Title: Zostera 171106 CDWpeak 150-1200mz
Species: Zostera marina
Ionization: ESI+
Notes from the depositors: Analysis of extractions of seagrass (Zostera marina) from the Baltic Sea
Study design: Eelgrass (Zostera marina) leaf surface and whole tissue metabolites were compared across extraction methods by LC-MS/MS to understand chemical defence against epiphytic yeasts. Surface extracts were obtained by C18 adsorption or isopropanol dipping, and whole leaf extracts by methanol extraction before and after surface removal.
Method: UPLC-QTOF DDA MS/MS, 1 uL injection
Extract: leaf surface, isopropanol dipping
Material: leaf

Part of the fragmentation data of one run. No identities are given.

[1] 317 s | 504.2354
- (159.1138 133)
- (199.1345 1000)
- (199.1479 128)
- (200.1348 63)
- (225.1075 49)
- (243.1644 51)
- (266.8917 47)
- (303.0953 47)
- (334.0886 58)
- (381.1079 82)
- (415.4997 55)
- (421.2359 53)
- (422.1321 126)
- (465.2255 58)

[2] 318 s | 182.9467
- (150.0837 395)
- (151.0765 1000)
- (155.0802 308)
- (161.0655 345)
- (162.0625 382)
- (167.1402 308)
- (173.1199 370)
- (178.9970 308)

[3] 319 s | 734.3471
- (389.7496 448)
- (428.7274 552)
- (436.6972 414)
- (477.1828 707)
- (495.9800 707)
- (553.8387 517)
- (564.7936 862)
- (569.5583 465)
- (585.2193 569)
- (587.7113 397)
- (595.3238 1000)
- (597.5072 638)
- (715.2616 845)

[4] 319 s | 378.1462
- (177.1163 554)
- (225.0586 631)
- (232.9777 500)
- (289.1333 815)
- (290.1303 446)
- (291.1175 467)
- (295.9679 402)
- (297.9337 482)
- (297.9473 413)
- (307.8954 1000)
- (318.0412 533)
- (332.1072 413)
- (334.1438 456)
- (339.3506 380)

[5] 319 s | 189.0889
- (149.9648 65)
- (150.9351 73)
- (151.0356 208)
- (151.9725 65)
- (151.9815 214)
- (156.0929 181)
- (159.1157 184)
- (171.1163 1000)
- (172.1220 132)
- (174.1009 68)

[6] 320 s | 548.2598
- (199.1334 1000)
- (303.1875 49)
- (408.6983 55)

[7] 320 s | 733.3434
- (262.1039 586)
- (314.8849 561)
- (359.9533 561)
- (388.2513 951)
- (417.0875 659)
- (460.9525 586)
- (492.3251 634)
- (506.9870 732)
- (515.0286 805)
- (537.3989 610)
- (582.9999 634)
- (660.4494 805)
- (706.8839 1000)
- (723.9078 976)

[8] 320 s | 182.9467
- (150.0174 594)
- (155.0950 422)
- (165.0737 1000)
- (165.9698 515)
- (167.0106 562)

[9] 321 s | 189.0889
- (149.9900 100)
- (150.0457 64)
- (151.0166 60)
- (151.0371 437)
- (151.9478 310)
- (151.9797 1000)
- (156.1598 82)
- (171.1183 155)
- (172.0356 55)
- (172.1188 67)
- (172.9736 130)
- (173.0872 81)

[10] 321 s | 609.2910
- (163.8856 204)
- (233.0878 270)
- (328.0093 394)
- (357.7147 497)
- (366.1961 248)
- (431.7202 292)
- (434.3415 387)
- (500.3407 226)
- (509.2251 423)
- (569.3969 270)
- (591.3246 520)
- (591.3588 226)
- (592.3370 1000)
- (597.3732 212)

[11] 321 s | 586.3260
- (177.1129 46)
- (199.1336 1000)
- (200.1360 206)
- (224.9384 62)
- (225.1540 53)
- (228.1460 48)
- (303.0510 51)
- (334.1496 67)
- (351.7562 91)
- (375.0392 50)
- (383.1117 46)
- (451.7257 91)
- (551.4154 77)
- (552.4809 51)

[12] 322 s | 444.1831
- (444.2326 1000)

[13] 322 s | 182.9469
- (153.0057 685)
- (155.0880 926)
- (157.0020 519)
- (166.9883 611)
- (170.1184 1000)

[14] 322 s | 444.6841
- (444.2320 1000)
- (444.7335 446)

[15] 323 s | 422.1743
- (155.9924 564)
- (199.9751 545)
- (209.1143 545)
- (252.8921 636)
- (278.0199 727)
- (297.0571 1000)
- (310.1674 709)
- (327.0511 600)
- (329.8853 782)
- (364.1815 564)
- (365.1653 945)
- (380.0719 709)
- (381.0340 564)
- (408.2981 746)

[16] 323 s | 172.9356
- (155.9628 35)
- (158.0030 1000)
- (159.0122 41)
- (159.0784 39)

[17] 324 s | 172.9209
- (154.0051 50)
- (154.9885 37)
- (155.0203 40)
- (158.0012 1000)
- (158.0884 40)
- (161.9703 44)

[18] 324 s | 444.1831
- (164.1140 625)
- (165.0933 641)
- (177.1138 578)
- (217.0408 735)
- (241.1253 672)
- (269.9437 516)
- (307.9052 516)
- (315.1353 594)
- (323.8184 516)
- (328.0000 641)
- (361.7262 719)
- (367.1112 1000)
- (384.2737 657)
- (403.2092 719)

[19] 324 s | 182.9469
- (150.0960 321)
- (150.9977 407)
- (151.0758 543)
- (155.0792 309)
- (161.8600 346)
- (162.0385 309)
- (162.0598 309)
- (165.9281 420)
- (165.9948 346)
- (167.0220 1000)

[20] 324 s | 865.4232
- (290.1359 453)
- (375.9349 377)
- (460.9097 453)
- (511.0305 377)
- (520.7578 434)
- (548.2943 453)
- (567.9367 491)
- (576.1945 377)
- (638.6563 415)
- (668.3049 434)
- (713.1096 604)
- (736.7535 491)
- (738.2195 415)
- (754.6988 1000)

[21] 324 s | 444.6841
- (253.8795 682)
- (263.0751 576)
- (266.1502 606)
- (278.1243 697)
- (278.9631 637)
- (291.0720 743)
- (334.9215 531)
- (343.8322 591)
- (365.0931 743)
- (366.9920 1000)
- (371.1342 606)
- (403.1391 682)
- (406.1655 500)
- (406.7990 561)

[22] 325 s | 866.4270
- (168.0701 834)
- (199.1298 476)
- (263.1133 524)
- (337.1327 500)
- (411.1962 500)
- (442.9886 738)
- (508.0565 453)
- (546.9467 619)
- (561.3658 500)
- (564.6026 595)
- (565.6393 666)
- (568.8883 1000)
- (573.7146 453)
- (656.6810 453)

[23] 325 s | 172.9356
- (149.9881 61)
- (152.0804 91)
- (157.9970 474)
- (158.0046 1000)
- (159.0061 116)
- (168.0122 59)

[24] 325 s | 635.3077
- (157.9616 492)
- (281.1220 541)
- (327.3329 607)
- (343.7188 541)
- (367.8695 524)
- (417.8555 574)
- (450.0287 476)
- (450.3093 476)
- (475.7362 1000)
- (478.7274 557)
- (482.7328 476)
- (488.2106 590)
- (553.8110 492)
- (560.3104 574)

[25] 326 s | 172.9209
- (155.0675 47)
- (158.0014 1000)
- (158.0951 114)

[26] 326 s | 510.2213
- (510.2728 1000)

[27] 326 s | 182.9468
- (152.9899 352)
- (161.0705 479)
- (165.0560 1000)
- (165.9922 409)

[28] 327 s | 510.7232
- (510.2716 1000)
- (510.7749 482)

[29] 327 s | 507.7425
- (161.1000 892)
- (163.1135 738)
- (165.0910 869)
- (165.0998 923)
- (173.0937 677)
- (177.1139 1000)
- (305.1523 754)
- (361.7816 923)
- (375.8423 738)
- (386.8167 646)
- (396.1476 631)
- (406.2188 692)
- (419.1181 754)
- (492.3438 703)

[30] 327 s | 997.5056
- (216.1342 400)
- (317.0464 889)
- (463.2602 578)
- (586.0431 422)
- (603.6650 533)
- (608.6053 733)
- (637.9158 667)
- (643.6046 644)
- (693.0642 444)
- (723.6086 422)
- (756.8626 511)
- (937.0175 466)
- (978.6602 466)
- (986.4811 1000)

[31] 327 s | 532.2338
- (532.2858 1000)

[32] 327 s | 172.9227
- (153.0928 52)
- (158.0042 1000)
- (158.0925 114)
- (159.0075 54)
- (159.1086 126)
- (159.1169 56)
- (161.0866 47)
- (161.0953 47)

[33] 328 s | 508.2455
- (165.0897 592)
- (177.1133 359)
- (199.1356 485)
- (236.9711 320)
- (297.1885 369)
- (314.1788 350)
- (337.0615 612)
- (340.0764 359)
- (378.8632 369)
- (379.7987 1000)
- (385.1294 476)
- (397.7425 524)
- (407.7258 350)
- (429.1408 340)

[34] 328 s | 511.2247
- (188.0710 418)
- (194.0400 791)
- (227.0797 403)
- (258.9352 418)
- (282.7881 492)
- (339.0557 403)
- (363.2444 463)
- (373.0858 567)
- (413.8391 448)
- (429.1476 418)
- (442.5142 567)
- (454.2196 1000)
- (457.2776 448)
- (489.2231 642)

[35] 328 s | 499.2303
- (199.1310 774)
- (200.1020 472)
- (221.0368 528)
- (246.2825 623)
- (261.9393 472)
- (329.2159 453)
- (336.1516 680)
- (338.1238 528)
- (400.8026 1000)
- (416.1849 642)
- (417.7337 585)
- (424.1041 812)
- (442.9844 566)
- (460.1748 774)

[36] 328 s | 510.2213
- (203.8795 644)
- (309.0468 507)
- (351.1390 521)
- (360.9566 534)
- (382.8236 452)
- (397.1815 521)
- (409.7402 548)
- (410.7804 466)
- (413.9326 603)
- (424.0980 548)
- (450.2585 493)
- (451.1081 534)
- (451.7903 466)
- (477.5583 1000)

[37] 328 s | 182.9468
- (153.8131 412)
- (155.0878 398)
- (156.9196 398)
- (165.0934 383)
- (166.9779 1000)
- (167.0119 574)

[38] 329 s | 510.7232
- (165.1614 733)
- (180.0713 716)
- (258.8548 716)
- (260.9139 966)
- (317.8730 766)
- (331.2189 766)
- (370.2960 533)
- (371.1322 600)
- (388.7328 616)
- (395.9685 1000)
- (398.1660 566)
- (412.8076 566)
- (455.0374 616)
- (500.4532 733)

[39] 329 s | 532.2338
- (212.0291 616)
- (262.0729 1000)
- (276.1191 635)
- (331.1751 481)
- (366.9222 577)
- (406.1607 539)
- (411.1241 808)
- (411.3101 673)
- (429.0011 693)
- (447.1712 558)
- (455.8750 788)
- (489.8519 519)
- (502.2489 558)
- (513.6069 770)

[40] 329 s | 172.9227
- (150.1078 51)
- (152.9692 100)
- (154.0040 73)
- (154.0249 56)
- (154.0562 60)
- (155.9772 47)
- (158.0019 1000)
- (158.0400 45)
- (158.9583 91)
- (159.0018 45)
- (169.8451 45)

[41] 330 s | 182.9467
- (149.9656 774)
- (154.0938 608)
- (164.0910 647)
- (166.9275 745)
- (166.9921 686)
- (182.9479 1000)

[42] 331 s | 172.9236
- (152.0018 50)
- (152.9669 55)
- (153.0719 48)
- (154.0442 121)
- (155.9909 71)
- (158.0014 1000)
- (158.0909 46)
- (158.0998 104)

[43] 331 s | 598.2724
- (215.1318 388)
- (240.0150 373)
- (248.1568 1000)
- (289.1726 403)
- (350.3953 433)
- (415.0074 642)
- (441.7300 911)
- (450.3818 448)
- (472.1800 448)
- (482.7105 433)
- (508.2131 463)
- (557.2252 522)
- (573.8047 403)
- (581.2653 493)

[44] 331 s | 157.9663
- (154.9889 1000)
- (156.0752 655)

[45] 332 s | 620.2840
- (177.1127 391)
- (225.0429 375)
- (243.8895 422)
- (253.0942 531)
- (340.8859 656)
- (374.9008 469)
- (425.1506 1000)
- (433.6507 438)
- (452.2484 469)
- (456.8550 500)
- (459.3363 422)
- (526.7219 531)
- (533.8993 688)
- (571.6181 594)

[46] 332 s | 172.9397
- (149.9868 49)
- (150.9837 45)
- (154.0464 71)
- (154.0829 66)
- (156.0273 61)
- (157.9997 1000)
- (158.0065 347)
- (159.0135 56)
- (159.1154 85)

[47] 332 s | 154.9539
- (152.1602 1000)

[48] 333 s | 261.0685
- (155.0666 279)
- (165.8981 299)
- (180.0100 481)
- (180.0348 455)
- (182.9843 273)
- (185.0196 734)
- (219.9439 584)
- (220.0647 292)
- (220.1134 325)
- (221.1579 1000)
- (222.9603 403)
- (223.0530 456)
- (223.9102 539)
- (245.0824 519)

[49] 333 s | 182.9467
- (151.0749 1000)
- (157.1023 969)
- (159.9677 732)
- (162.1077 482)
- (164.1607 888)

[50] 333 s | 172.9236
- (155.0484 37)
- (155.9833 37)
- (156.0918 95)
- (156.9850 37)
- (157.9986 319)
- (158.0050 1000)
- (158.0459 50)
- (158.0690 46)
- (158.9650 44)
- (169.8306 41)

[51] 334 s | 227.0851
- (175.1446 204)
- (175.1618 126)
- (179.9977 122)
- (184.9616 138)
- (185.9904 142)
- (186.9584 1000)
- (186.9743 140)
- (189.9325 176)
- (189.9671 168)
- (189.9756 112)
- (194.1764 135)
- (207.1510 151)
- (211.0364 115)
- (227.0877 177)

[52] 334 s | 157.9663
- (155.0670 1000)

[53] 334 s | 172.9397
- (153.0462 41)
- (153.0682 49)
- (153.0948 54)
- (157.1032 52)
- (158.0018 1000)
- (158.0122 376)
- (158.0897 52)
- (158.0991 62)
- (158.9993 47)
- (159.1034 82)

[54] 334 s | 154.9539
- (153.9930 182)
- (154.0112 94)
- (154.0647 124)
- (154.0893 72)
- (154.1230 113)
- (154.1351 244)
- (154.9704 66)
- (154.9905 1000)
- (155.0558 55)
- (155.0834 134)
- (155.0921 50)
- (155.1220 232)
- (155.1479 69)
- (155.1575 144)

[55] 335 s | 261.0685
- (153.0487 521)
- (165.9077 1000)
- (177.9584 747)
- (179.9247 662)
- (201.0190 747)
- (203.0537 493)
- (219.9340 479)
- (221.1650 831)
- (221.9986 978)
- (222.1901 733)
- (223.9119 943)
- (223.9388 578)
- (245.1155 916)
- (245.1306 831)

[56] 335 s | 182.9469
- (151.0779 727)
- (153.9641 652)
- (154.0741 561)
- (159.9676 1000)
- (163.0608 379)
- (165.9766 500)

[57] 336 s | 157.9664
- (155.0306 1000)

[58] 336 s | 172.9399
- (157.1078 124)
- (157.9752 328)
- (157.9983 1000)
- (158.0064 941)
- (158.0941 158)
- (159.1109 492)

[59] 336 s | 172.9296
- (153.9594 50)
- (155.9715 53)
- (158.0049 1000)
- (158.8292 35)
- (159.0054 49)
- (159.0518 35)
- (159.1103 68)
- (160.1109 36)

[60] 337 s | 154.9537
- (153.9957 310)
- (154.0640 249)
- (154.0725 135)
- (154.1281 89)
- (154.1607 102)
- (154.9635 102)
- (154.9889 1000)
- (155.0800 181)
- (155.0876 300)
- (155.1112 109)
- (155.1224 230)
- (155.1345 301)
- (155.1427 354)
- (155.1625 80)

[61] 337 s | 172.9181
- (155.0841 33)
- (156.9617 54)
- (157.0791 35)
- (158.0037 1000)
- (159.0147 47)
- (159.1034 50)

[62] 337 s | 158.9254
- (153.0383 1000)

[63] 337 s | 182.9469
- (155.0803 294)
- (155.0872 569)
- (158.9643 314)
- (163.0587 245)
- (165.0537 1000)
- (166.9874 265)
- (167.1072 274)

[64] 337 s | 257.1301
- (155.0047 857)
- (173.0140 449)
- (178.0741 365)
- (211.1151 585)
- (215.0838 365)
- (216.0354 483)
- (216.0515 814)
- (216.9980 645)
- (217.0090 1000)
- (217.1348 415)
- (219.0207 695)
- (219.0650 390)
- (219.9486 382)
- (220.0022 430)

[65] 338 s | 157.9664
- (156.9931 7)
- (157.0459 10)
- (157.0610 16)
- (157.0812 49)
- (157.1024 11)
- (157.1081 22)
- (158.0018 344)
- (158.0379 8)
- (158.0958 1000)
- (158.1537 560)

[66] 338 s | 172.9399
- (155.0847 47)
- (158.0051 1000)
- (159.0043 51)
- (159.1051 43)
- (170.9725 65)

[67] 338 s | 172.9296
- (153.0560 54)
- (154.0137 49)
- (154.9619 54)
- (155.9722 47)
- (156.1720 95)
- (157.1046 126)
- (158.0001 1000)
- (158.0146 147)
- (158.1017 99)
- (158.9586 45)
- (159.0082 56)
- (159.0965 54)
- (161.0938 45)

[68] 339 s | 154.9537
- (153.0745 905)
- (154.9538 1000)

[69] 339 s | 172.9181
- (151.0135 60)
- (154.0453 36)
- (156.0848 41)
- (157.9622 43)
- (158.0019 1000)
- (160.1138 36)

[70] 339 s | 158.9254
- (157.0845 1000)

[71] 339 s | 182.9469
- (150.0660 351)
- (151.0686 554)
- (153.9561 378)
- (155.0928 432)
- (159.9746 765)
- (162.0818 1000)
- (165.0524 392)
- (165.9195 378)
- (166.0446 365)

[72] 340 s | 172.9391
- (154.0740 128)
- (154.0872 62)
- (157.0210 62)
- (158.0007 1000)
- (158.0074 523)
- (158.1516 77)
- (159.0922 80)
- (159.1030 203)

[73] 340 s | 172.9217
- (158.0029 1000)
- (158.0534 45)
- (158.9573 62)
- (158.9672 81)
- (159.0142 109)
- (159.0984 47)
- (159.1144 43)

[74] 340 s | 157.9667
- (157.0639 15)
- (157.0826 28)
- (157.0902 37)
- (157.0991 44)
- (157.1185 8)
- (158.0024 330)
- (158.0354 7)
- (158.0762 20)
- (158.0963 1000)
- (158.1163 11)
- (158.1228 13)
- (158.1445 28)
- (158.1535 144)

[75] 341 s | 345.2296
- (226.2163 1000)
- (227.2202 116)
- (241.2352 30)

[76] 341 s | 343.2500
- (226.2161 1000)
- (227.2208 125)
- (240.2320 644)
- (241.2353 80)

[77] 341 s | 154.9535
- (154.0021 166)
- (154.0148 143)
- (154.0563 103)
- (154.0724 160)
- (154.1248 246)
- (154.9876 488)
- (154.9941 1000)
- (155.0446 109)
- (155.0667 103)
- (155.0772 115)
- (155.0913 120)
- (155.0978 117)
- (155.1207 160)
- (155.1654 183)

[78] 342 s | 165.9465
- (155.9740 1000)

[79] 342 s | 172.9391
- (153.0472 73)
- (153.0874 204)
- (154.0385 76)
- (154.9662 73)
- (158.0024 1000)
- (159.1129 69)

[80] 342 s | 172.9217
- (155.0047 65)
- (158.0017 1000)
- (158.9426 139)
- (158.9620 118)
- (163.1658 185)
- (167.1971 74)

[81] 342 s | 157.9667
- (155.0808 1000)
- (156.0824 833)

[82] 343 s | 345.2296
- (226.2164 1000)
- (227.2159 86)
- (227.2286 81)
- (240.2205 68)
- (240.2340 406)
- (241.2368 979)
- (242.2333 93)
- (242.2428 93)
- (242.2497 49)
- (285.1804 48)
- (285.1927 62)
- (286.1848 40)
- (298.1624 60)
- (345.2296 348)

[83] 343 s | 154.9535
- (153.9651 110)
- (154.0566 127)
- (154.0783 76)
- (154.1575 196)
- (154.9033 83)
- (154.9821 421)
- (154.9913 1000)
- (154.9992 213)
- (155.0119 151)
- (155.0753 108)
- (155.0880 219)
- (155.1057 79)
- (155.1302 220)
- (155.1462 296)

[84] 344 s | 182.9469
- (151.0406 448)
- (160.0201 569)
- (160.9881 1000)
- (162.0715 724)
- (174.0647 827)
- (175.1245 465)
- (175.1949 483)

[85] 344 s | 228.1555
- (151.1483 100)
- (175.1467 1000)
- (176.1539 319)
- (186.9528 192)
- (186.9653 141)
- (189.9344 109)
- (189.9683 60)
- (191.1278 89)
- (193.1584 690)
- (194.1588 108)
- (210.1850 98)
- (211.1705 539)
- (212.1660 48)
- (212.2401 50)

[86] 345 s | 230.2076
- (158.9608 603)
- (175.1472 417)
- (176.1512 920)
- (189.9228 306)
- (189.9417 953)
- (189.9990 217)
- (190.9851 264)
- (190.9961 245)
- (191.1224 1000)
- (192.9851 245)
- (194.1672 237)
- (194.1849 189)
- (203.1885 325)
- (214.1024 203)

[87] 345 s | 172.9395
- (153.0652 75)
- (153.9522 75)
- (157.9968 324)
- (158.0040 1000)
- (159.1137 64)
- (169.0137 86)

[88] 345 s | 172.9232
- (153.9945 51)
- (154.0047 51)
- (158.0028 1000)
- (158.0845 67)
- (159.0004 59)

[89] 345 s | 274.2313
- (161.0942 44)
- (191.9727 67)
- (193.9329 79)
- (194.9554 85)
- (195.9089 252)
- (195.9191 190)
- (212.2394 85)
- (218.9318 46)
- (233.2087 115)
- (233.8948 48)
- (234.2047 1000)
- (234.9068 59)
- (235.2038 91)
- (256.2696 45)

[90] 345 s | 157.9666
- (149.9846 1000)

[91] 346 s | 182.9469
- (151.0836 1000)
- (155.0871 996)
- (165.0618 733)
- (171.0851 789)
- (171.1062 808)
- (178.1151 695)
